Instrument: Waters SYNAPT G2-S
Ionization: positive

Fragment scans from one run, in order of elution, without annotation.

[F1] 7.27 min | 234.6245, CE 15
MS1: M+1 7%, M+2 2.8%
**INTENSE, 30-100%** 108.0359; 118.0756; 121.1020; 122.0706; 132.9057; 133.1017; 144.0644; 145.0668; 148.0487; 149.9060; 151.9216; 152.9179; 154.8993; 156.8872; 161.8784; 174.9323; 177.0878; 177.9154; 178.0973; 195.1341; 217.0941

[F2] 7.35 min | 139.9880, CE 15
**INTENSE, 30-100%** 139.0551

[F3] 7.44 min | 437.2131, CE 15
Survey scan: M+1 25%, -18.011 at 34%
**INTENSE, 30-100%** 123.0808; 128.0617; 133.0132; 151.0029; 161.1326; 169.0245; 183.0768; 211.9964; 219.1777; 235.2097; 257.8609; 261.1747; 261.1854; 305.2217; 333.1545; 339.2026; 344.1601; 349.3259; 357.1385; 386.8654; 420.2432; 423.0658

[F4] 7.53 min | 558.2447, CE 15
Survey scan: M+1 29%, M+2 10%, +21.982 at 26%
**INTENSE, 30-100%** 124.9528; 142.9374; 302.8057; 324.1255; 341.9837; 367.1320; 382.3052; 400.8669; 438.2893; 439.3080; 459.3412; 460.2773; 484.9983; 494.2749; 516.9146; 543.6903; 544.8834
**MODERATE, 5-30%** 233.1794; 326.1562; 383.2200; 474.0204; 502.9999

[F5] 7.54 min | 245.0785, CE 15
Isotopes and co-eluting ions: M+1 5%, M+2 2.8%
**INTENSE, 30-100%** 115.0542; 120.9691; 120.9980; 144.0903; 145.1011; 148.0886; 157.9240; 158.0614; 163.1022; 173.1189; 184.0938; 201.0653; 218.0861; 229.1422; 231.1768; 240.0746; 243.1264

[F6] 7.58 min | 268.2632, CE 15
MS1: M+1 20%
**INTENSE, 30-100%** 116.9493; 127.9020; 136.1172; 159.0825; 165.0674; 184.8599; 192.9312; 193.8728; 206.1640; 249.2212; 268.2668
**MODERATE, 5-30%** 100.0778; 111.0262; 131.0493; 132.9023; 144.0873; 186.0449; 196.9094; 211.0568; 211.1095; 222.1644; 224.0593

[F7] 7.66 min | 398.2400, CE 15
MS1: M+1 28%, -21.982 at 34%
**INTENSE, 30-100%** 398.2405

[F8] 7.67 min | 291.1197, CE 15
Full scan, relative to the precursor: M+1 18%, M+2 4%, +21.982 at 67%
**INTENSE, 30-100%** 122.0291; 125.0851; 151.0475; 191.1156; 192.1225; 195.1135; 209.1268; 218.1283; 234.8554; 247.0987; 247.2046; 249.2568; 266.1687; 286.8437
**MODERATE, 5-30%** 125.0699; 126.0546; 134.0958; 153.8774; 169.0352; 193.1022; 233.0777; 238.9786

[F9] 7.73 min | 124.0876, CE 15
**INTENSE, 30-100%** 124.0886

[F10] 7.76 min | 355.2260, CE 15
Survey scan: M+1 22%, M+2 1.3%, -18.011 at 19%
**INTENSE, 30-100%** 106.0718; 106.8950; 117.0690; 123.9609; 128.1116; 141.0716; 142.9165; 145.1012; 152.8699; 185.0711; 196.1129; 211.1490; 213.2271; 244.1160; 247.1722; 261.7481; 273.9141; 283.1174; 308.0762; 337.2513; 348.6509; 355.2284

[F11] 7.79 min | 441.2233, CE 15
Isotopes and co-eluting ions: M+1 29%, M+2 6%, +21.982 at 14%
**INTENSE, 30-100%** 104.9941; 109.0752; 121.0647; 183.1183; 208.9618; 213.1832; 243.2092; 273.1454; 281.8597; 286.0927; 286.8159; 303.3068; 309.2172; 313.1090; 323.2284; 329.9709; 342.2562; 386.1808; 398.2229; 441.2242

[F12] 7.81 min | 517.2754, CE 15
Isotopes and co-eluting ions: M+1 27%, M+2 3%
**INTENSE, 30-100%** 154.9637; 183.0813; 188.0382; 210.8188; 313.0917; 313.1224; 326.7837; 329.1734; 341.2471; 374.9948; 375.2401; 378.9353; 379.1836; 395.2021; 402.2545; 415.0708; 447.1200; 517.2753
**MODERATE, 5-30%** 199.0582; 237.0966

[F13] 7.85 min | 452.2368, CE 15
**INTENSE, 30-100%** 107.0464; 111.9214; 166.1617; 210.9061; 215.1164; 232.8620; 266.8823; 285.1152; 288.1530; 296.1833; 321.1439; 331.0579; 333.1683; 335.9941; 336.8300; 337.8442; 351.1814; 371.1619; 413.2716; 433.3873; 434.3277; 437.2665

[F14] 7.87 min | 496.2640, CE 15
**INTENSE, 30-100%** 118.0445; 128.9522; 156.1931; 168.2139; 174.0950; 174.9990; 200.0808; 222.9114; 236.1157; 275.1296; 281.1504; 304.2603; 311.1225; 313.1625; 323.0933; 335.2220; 370.7154; 376.7942; 386.0534; 399.2127; 455.2088; 455.3125

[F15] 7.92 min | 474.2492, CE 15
**INTENSE, 30-100%** 123.0452; 169.0625; 186.1398; 201.1650; 213.1640; 269.2189; 295.1724; 310.2389; 327.9186; 331.7082; 337.3251; 341.9014; 355.1509; 357.8273; 361.7029; 389.0149; 398.8076; 403.2328; 415.2875; 433.1747; 456.1890; 474.2483

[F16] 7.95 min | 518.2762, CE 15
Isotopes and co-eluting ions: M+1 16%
**INTENSE, 30-100%** 118.9750; 148.9262; 185.8913; 229.0532; 232.9092; 237.1409; 248.9772; 257.0821; 258.0801; 298.6935; 318.9700; 343.2632; 344.1642; 344.8415; 345.1841; 378.9690; 423.7131; 441.6741; 501.2763; 510.3192

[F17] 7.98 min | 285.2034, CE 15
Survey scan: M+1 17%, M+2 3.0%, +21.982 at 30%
**INTENSE, 30-100%** 107.9685; 108.0904; 123.8345; 140.8146; 143.8586; 145.9158; 151.8076; 152.0993; 175.8621; 184.8896; 187.0923; 198.1317; 199.9918; 215.7916; 216.9104; 223.1633; 234.8941; 235.8268; 247.1845; 272.1486; 273.3229; 285.1998

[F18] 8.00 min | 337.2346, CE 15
**INTENSE, 30-100%** 133.0671; 201.1519; 285.7255; 309.0746; 337.2296; 337.2369
**MODERATE, 5-30%** 139.1086; 155.1433; 170.0953; 183.1523; 190.8689; 200.1007; 250.9458; 297.2001; 313.3275

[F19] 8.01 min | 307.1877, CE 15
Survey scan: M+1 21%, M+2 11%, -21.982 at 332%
**INTENSE, 30-100%** 122.0677; 142.0695; 156.8864; 159.0092; 174.9024; 192.8666; 209.8684; 226.0764; 233.1973; 284.8399; 307.1836

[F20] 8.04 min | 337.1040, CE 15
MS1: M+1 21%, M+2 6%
**INTENSE, 30-100%** 261.1935; 337.1022
**MODERATE, 5-30%** 111.0035; 131.1006; 134.0723; 145.1045; 148.1127; 159.0119; 201.8086; 217.2336; 227.2088; 257.2486; 258.2419; 260.1927; 276.9019; 280.8125; 289.9567; 293.2267; 297.7608; 298.1687; 300.0208; 322.1824

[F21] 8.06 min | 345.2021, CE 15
**INTENSE, 30-100%** 131.0515; 141.0830; 215.1339; 221.0760; 266.8330; 300.2062; 309.2556; 319.1156; 328.7818

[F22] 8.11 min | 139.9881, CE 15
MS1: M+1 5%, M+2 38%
**INTENSE, 30-100%** 100.9424; 101.9782; 104.0253; 109.1366; 109.1426; 111.8659; 114.9687; 122.1244; 123.8353; 124.8726; 127.8747; 128.0948; 132.1727

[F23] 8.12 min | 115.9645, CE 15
**INTENSE, 30-100%** 108.2834

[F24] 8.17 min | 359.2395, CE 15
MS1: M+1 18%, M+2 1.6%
**INTENSE, 30-100%** 359.2398
**FAINT, 0-5%** 116.0542; 128.8529; 130.0066; 170.1197; 175.0828; 191.0932; 212.9216; 269.2511; 275.7835; 278.7654; 287.1287; 305.3096; 305.6796; 317.0499; 326.6979; 328.3472; 330.7354; 331.9727; 342.4107; 344.7271; 346.1054

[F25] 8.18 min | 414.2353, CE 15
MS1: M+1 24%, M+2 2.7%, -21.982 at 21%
**INTENSE, 30-100%** 106.9424; 122.9760; 133.1001; 231.8204; 239.9966; 252.9585; 278.7719; 282.1509; 296.2578; 312.0750; 316.1310; 320.8549; 327.1127; 329.1241; 332.8458; 363.9359; 374.2335; 396.2321; 405.3244; 405.3899; 407.9239; 414.2406

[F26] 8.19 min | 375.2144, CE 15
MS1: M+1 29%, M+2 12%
**INTENSE, 30-100%** 149.0984; 175.0394; 180.9032; 202.9913; 212.0371; 223.9122; 231.0949; 235.9124; 238.9465; 296.3293; 324.3124; 333.1802; 337.1281; 349.4265; 360.1209; 369.7820

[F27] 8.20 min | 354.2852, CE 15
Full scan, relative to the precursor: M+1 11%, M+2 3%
**INTENSE, 30-100%** 103.0747; 109.1030; 115.0870; 128.9398; 143.0889; 150.0998; 157.0201; 158.8889; 190.9084; 193.0916; 237.8820; 255.9377; 283.2533; 296.1721; 324.2483

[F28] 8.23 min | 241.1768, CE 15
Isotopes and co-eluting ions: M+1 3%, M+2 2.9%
**INTENSE, 30-100%** 118.1483; 121.8385; 131.8502; 137.9953; 139.8242; 163.1195; 169.0270; 171.8411; 173.1966; 175.8029; 195.8898; 205.1788; 209.0902; 216.7881; 227.0347; 227.2037; 229.0099; 230.9156; 239.2242
**MODERATE, 5-30%** 104.9887; 163.9343; 173.8328

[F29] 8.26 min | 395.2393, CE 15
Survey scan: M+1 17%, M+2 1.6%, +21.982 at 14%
**INTENSE, 30-100%** 114.9851; 213.1129; 265.0465; 266.7573; 340.1256; 357.1478; 378.3713

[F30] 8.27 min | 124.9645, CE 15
**INTENSE, 30-100%** 125.1073

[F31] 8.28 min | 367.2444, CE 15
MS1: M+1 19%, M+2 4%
**INTENSE, 30-100%** 179.1841; 191.8617; 197.0714; 275.0536; 287.8474; 301.0836; 321.2340; 326.9734; 327.2036; 327.2511; 351.1855

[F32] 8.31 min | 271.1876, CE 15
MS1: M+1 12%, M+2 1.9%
**INTENSE, 30-100%** 105.0602; 109.1024; 132.1133; 161.9260; 167.0100; 172.0347; 172.8085; 178.1296; 184.9405; 193.2313; 213.1257; 213.1797; 215.8526; 216.0430; 230.0199; 234.8347; 238.0929; 241.0429; 243.0684; 250.2682; 257.1128; 263.0379

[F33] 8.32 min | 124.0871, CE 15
**INTENSE, 30-100%** 100.5279

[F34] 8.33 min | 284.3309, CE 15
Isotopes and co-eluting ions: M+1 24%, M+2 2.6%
**INTENSE, 30-100%** 284.3279; 284.3349
**MODERATE, 5-30%** 112.0837; 120.0789; 147.1061; 148.0900; 174.8602; 202.0852; 202.7797; 203.8566; 209.1225; 214.0851; 218.1418; 222.9061; 224.8190; 228.1227; 231.1252; 254.2151

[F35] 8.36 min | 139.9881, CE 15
**INTENSE, 30-100%** 100.9575; 100.9618; 121.8819; 122.0692; 129.8481; 131.9403

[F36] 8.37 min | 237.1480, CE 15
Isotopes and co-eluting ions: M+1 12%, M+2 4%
**INTENSE, 30-100%** 102.0107; 115.8527; 132.9969; 135.0813; 154.9088; 182.0979; 196.0782; 196.9966; 199.2345; 216.8306; 220.0795; 237.1447

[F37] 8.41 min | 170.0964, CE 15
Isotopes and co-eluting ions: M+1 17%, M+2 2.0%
**INTENSE, 30-100%** 118.0638; 130.0690; 132.0556; 141.0726; 153.0656; 154.0617; 154.0750; 170.0936

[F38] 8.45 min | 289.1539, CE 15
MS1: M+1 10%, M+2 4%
**INTENSE, 30-100%** 108.9406; 109.1012; 145.0838; 172.0999; 193.1129; 201.8904; 241.1562; 247.2664; 248.0373; 251.0453

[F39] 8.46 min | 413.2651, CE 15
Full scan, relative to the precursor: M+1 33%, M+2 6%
**INTENSE, 30-100%** 102.0920; 107.0870; 116.9597; 137.0543; 164.9292; 203.1657; 214.0518; 226.9407; 227.0488; 283.2628; 297.2789; 300.8779; 301.2639; 312.1932; 320.0796; 322.0982; 326.1646; 330.2238; 333.6614; 334.0021; 361.0622; 413.2665

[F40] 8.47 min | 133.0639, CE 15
**INTENSE, 30-100%** 121.0773; 127.8274

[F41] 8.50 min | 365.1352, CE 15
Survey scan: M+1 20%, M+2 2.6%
**INTENSE, 30-100%** 190.0742; 240.1153; 345.9529; 360.0007; 365.1325
**MODERATE, 5-30%** 104.0261; 128.8855; 139.1814; 183.9543; 215.2553; 245.0915; 256.0941; 277.9633; 284.3434; 291.9871; 295.8025; 306.9943; 310.7089; 333.6793; 340.9267; 343.1028; 357.8967

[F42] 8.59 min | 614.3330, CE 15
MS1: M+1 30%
**INTENSE, 30-100%** 614.3305
**MODERATE, 5-30%** 499.1686; 610.7009
**FAINT, 0-5%** 184.8868; 224.8615; 258.8179; 293.3313; 316.0248; 319.8057; 353.8280; 361.6850; 366.9911; 392.7125; 411.2716; 416.3646; 443.7447; 470.2480; 487.1960; 504.2997; 507.7657; 547.7517; 585.8858

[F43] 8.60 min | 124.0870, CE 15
**INTENSE, 30-100%** 124.0858
**MODERATE, 5-30%** 100.3647

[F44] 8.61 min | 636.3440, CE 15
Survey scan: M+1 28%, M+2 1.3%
**INTENSE, 30-100%** 142.1685; 184.8896; 277.2276; 318.8253; 321.2610; 328.9780; 347.7985; 360.8305; 384.0334; 408.1690; 409.2140; 462.7772; 491.2397; 497.2049; 505.2277; 519.3370; 539.5193; 564.5875; 566.8183; 570.3067; 574.9458; 582.0809

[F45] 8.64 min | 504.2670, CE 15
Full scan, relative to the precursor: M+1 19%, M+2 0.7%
**INTENSE, 30-100%** 504.2667
**MODERATE, 5-30%** 115.8457; 128.9531; 130.1724; 137.0272; 151.9001; 176.1318; 242.8495; 265.1308; 277.2102; 278.2167; 287.1444; 288.8532; 292.2932; 311.1225; 325.3585; 325.9081; 346.7924; 375.2994; 376.8521; 435.8006; 440.1331

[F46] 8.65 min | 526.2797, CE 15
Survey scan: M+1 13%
**INTENSE, 30-100%** 526.2759
**MODERATE, 5-30%** 118.9980; 201.2086; 237.2688; 250.2978; 308.7022; 313.1897; 340.2867; 354.7205; 362.8051; 367.8983; 375.2009; 389.0745; 426.0783; 441.7131; 442.7973; 460.8229; 481.2421; 485.0773; 511.3872; 519.7844; 522.8673

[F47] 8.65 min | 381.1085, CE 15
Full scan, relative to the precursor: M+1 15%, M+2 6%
**INTENSE, 30-100%** 131.0478; 284.8298; 325.6779
**MODERATE, 5-30%** 101.9795; 135.8445; 163.8335; 169.0298; 184.8900; 192.8407; 214.0785; 215.1244; 228.0881; 246.0120; 249.9608; 279.1707; 280.8418; 319.0866; 322.2726; 337.2416; 364.6682; 368.8387; 373.0840

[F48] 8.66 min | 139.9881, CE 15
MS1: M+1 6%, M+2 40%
**INTENSE, 30-100%** 100.9557

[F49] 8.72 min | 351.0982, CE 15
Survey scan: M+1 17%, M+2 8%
**INTENSE, 30-100%** 120.8827; 180.8906; 183.0912; 186.0797
**MODERATE, 5-30%** 156.9238; 230.8704

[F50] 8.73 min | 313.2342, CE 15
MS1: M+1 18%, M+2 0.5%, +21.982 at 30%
**INTENSE, 30-100%** 149.0244; 150.9695; 161.0380; 232.8750; 254.1454; 313.2368
**MODERATE, 5-30%** 121.0268; 171.8801

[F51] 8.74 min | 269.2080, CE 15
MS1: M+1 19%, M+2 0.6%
**INTENSE, 30-100%** 105.0710; 126.0573; 152.0605; 155.0846; 157.0749; 172.0748; 202.0489

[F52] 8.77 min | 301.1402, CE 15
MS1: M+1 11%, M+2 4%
**INTENSE, 30-100%** 142.0058; 157.9203; 167.0735; 169.9037; 179.9997; 186.0899; 194.2249; 197.0752; 202.1931; 214.2630; 220.9688; 224.8485; 237.2426; 237.9797; 239.1057; 245.0368; 258.8432; 263.7124; 266.1190; 276.1844; 282.0583; 290.6910

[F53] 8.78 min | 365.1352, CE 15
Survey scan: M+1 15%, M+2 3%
**INTENSE, 30-100%** 105.0008; 130.9759; 145.0258; 149.1357; 166.7996; 184.8925; 264.8511; 274.1555; 281.1181; 287.8425; 288.8636; 289.0108; 292.1133; 294.7281; 315.1640; 317.7553; 332.2038; 332.3951; 338.3491; 338.6869; 353.1546; 354.8863

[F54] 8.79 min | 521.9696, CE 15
**INTENSE, 30-100%** 104.1030; 112.0443; 167.9716; 184.0709; 184.0754; 210.9932; 222.9083; 235.0220; 252.8787; 255.1397; 315.8762; 320.8347; 321.1396; 336.8070; 339.2920; 372.8101; 385.4739; 413.3940; 420.1891; 485.2791; 487.8527; 521.9686

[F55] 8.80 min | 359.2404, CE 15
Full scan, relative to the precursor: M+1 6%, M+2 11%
**INTENSE, 30-100%** 359.2404
**MODERATE, 5-30%** 104.9940; 115.0228; 125.0461; 134.0977; 150.9701; 177.0223; 177.0421; 185.8874; 253.1409; 256.0898; 268.3034; 314.2770; 318.1735; 319.2244

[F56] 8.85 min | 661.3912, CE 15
**INTENSE, 30-100%** 661.3851
**MODERATE, 5-30%** 133.0911; 156.0413; 183.7948; 241.0270; 257.1331; 306.9382; 346.1778; 351.0982; 352.2141; 358.7652; 385.1651; 388.2265; 396.8549; 402.0356; 462.7047; 473.1576; 483.7151; 497.9985; 525.2642; 576.4210; 611.3730

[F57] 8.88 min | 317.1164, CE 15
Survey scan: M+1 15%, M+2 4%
**INTENSE, 30-100%** 127.8873; 154.0872; 173.0901; 181.0142; 187.1494; 191.0743; 194.9580; 197.9997; 235.8559; 238.7383; 246.1299; 255.0306

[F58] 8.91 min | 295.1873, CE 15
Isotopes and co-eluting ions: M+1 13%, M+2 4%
**INTENSE, 30-100%** 106.1168; 110.0475; 137.0404; 137.9049; 152.1804; 152.8958; 155.8839; 157.9059; 174.8603; 182.0891; 182.1135; 184.8905; 199.1250; 206.7653; 209.0297; 220.0131; 234.8732; 246.0339; 252.2064; 254.1380; 280.7339; 283.9135

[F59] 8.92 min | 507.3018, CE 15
**INTENSE, 30-100%** 507.2982
**MODERATE, 5-30%** 126.1380; 174.0460; 304.8516; 324.7495; 348.8133; 424.6769; 464.5091; 477.1473; 488.4029; 503.0428
**FAINT, 0-5%** 136.0298; 151.0234; 162.2085; 175.7836; 307.9112; 359.2036; 368.7361; 370.8302; 373.0253; 441.7473; 470.2030

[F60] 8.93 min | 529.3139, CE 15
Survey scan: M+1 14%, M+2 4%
**INTENSE, 30-100%** 158.9659; 164.9297; 186.9112; 189.0706; 191.1277; 283.2584; 310.6611; 345.2394; 360.7693; 443.6745; 461.5466; 491.2946; 529.3140
**MODERATE, 5-30%** 183.0281; 284.2658; 300.8302; 313.9727; 315.1909; 332.9054; 380.3548; 421.9528; 501.2177

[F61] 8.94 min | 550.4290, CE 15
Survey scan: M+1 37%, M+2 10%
**INTENSE, 30-100%** 117.0359; 119.0156; 121.0148; 149.0450; 173.0643; 173.1341; 202.8854; 239.0866; 239.7530; 246.8917; 306.3531; 316.8688; 325.2622; 353.2415; 364.3081; 383.3099; 415.1063; 487.3364; 531.3952; 534.4399; 539.2714; 550.4241

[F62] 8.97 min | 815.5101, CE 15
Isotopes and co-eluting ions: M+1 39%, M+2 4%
**INTENSE, 30-100%** 815.5091
**FAINT, 0-5%** 114.8522; 184.0747; 212.1617; 230.9854; 274.1244; 303.7698; 317.3385; 344.0586; 383.9025; 405.4785; 442.8198; 596.7515; 636.6891; 654.3123; 680.2575; 750.7755; 759.4178; 763.8292; 785.0347; 799.3318; 803.0795

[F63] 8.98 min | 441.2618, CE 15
**INTENSE, 30-100%** 113.9814; 171.0605; 201.0895; 226.8991; 259.9232; 260.9140; 262.0056; 265.8694; 296.0212; 302.8041; 307.1626; 317.0369; 320.2355; 323.6968; 345.3038; 347.4134; 386.0277; 386.7709; 389.6821; 419.7002; 431.0508; 441.2614
